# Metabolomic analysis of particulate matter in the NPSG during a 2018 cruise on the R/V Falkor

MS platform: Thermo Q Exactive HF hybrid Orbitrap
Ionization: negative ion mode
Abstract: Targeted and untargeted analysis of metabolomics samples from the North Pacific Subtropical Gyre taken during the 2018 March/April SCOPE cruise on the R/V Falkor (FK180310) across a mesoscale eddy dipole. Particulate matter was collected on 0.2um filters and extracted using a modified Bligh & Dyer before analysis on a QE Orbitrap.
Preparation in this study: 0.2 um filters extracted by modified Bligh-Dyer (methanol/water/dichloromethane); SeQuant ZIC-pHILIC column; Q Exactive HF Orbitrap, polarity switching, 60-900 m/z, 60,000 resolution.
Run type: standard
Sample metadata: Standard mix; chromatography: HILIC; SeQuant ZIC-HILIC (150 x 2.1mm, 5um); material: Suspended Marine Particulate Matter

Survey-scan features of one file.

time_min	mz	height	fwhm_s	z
0.10	201.078	7.9e5	4	-
0.10	115.003	7.0e5	3	-
0.10	100.039	6.1e5	4	-
0.10	99.005	5.7e5	5	-
0.10	165.041	5.1e5	4	-
0.10	164.082	4.8e5	7	-
0.10	183.067	4.8e5	3	-
0.10	72.008	4.4e5	3	-
0.10	71.013	4.3e5	6	-
0.10	101.023	3.7e5	10	-
0.10	88.003	3.1e5	7	-
0.10	109.999	3.1e5	6	-
0.10	96.987	3.1e5	6	-
0.10	112.998	2.5e5	15	-
0.10	197.082	2.2e5	3	-
0.10	243.088	1.9e5	6	-
0.11	87.008	7.1e5	19	-
0.11	100.003	6.5e5	5	-
0.11	141.020	2.0e5	3	-
0.13	116.959	7.3e5	5	-
0.13	101.060	6.6e5	9	-
0.13	115.039	6.5e5	6	-
0.13	88.039	5.9e5	4	-
0.13	184.991	5.6e5	4	-
0.13	341.180	5.5e5	4	-
0.13	327.164	5.4e5	4	-
0.13	199.007	5.4e5	4	-
0.13	327.218	4.8e5	4	-
0.13	228.160	4.6e5	4	-
0.13	199.134	4.5e5	5	-
0.13	269.249	4.5e5	6	-
0.13	213.186	3.7e5	6	-
0.13	173.118	3.0e5	4	-
0.13	80.011	3.0e5	7	-
0.13	151.039	3.0e5	8	-
0.13	241.181	2.9e5	5	-
0.13	135.044	2.5e5	7	-
0.13	152.034	1.8e5	4	-
0.13	111.044	1.8e5	6	-
0.13	155.107	1.2e5	7	-
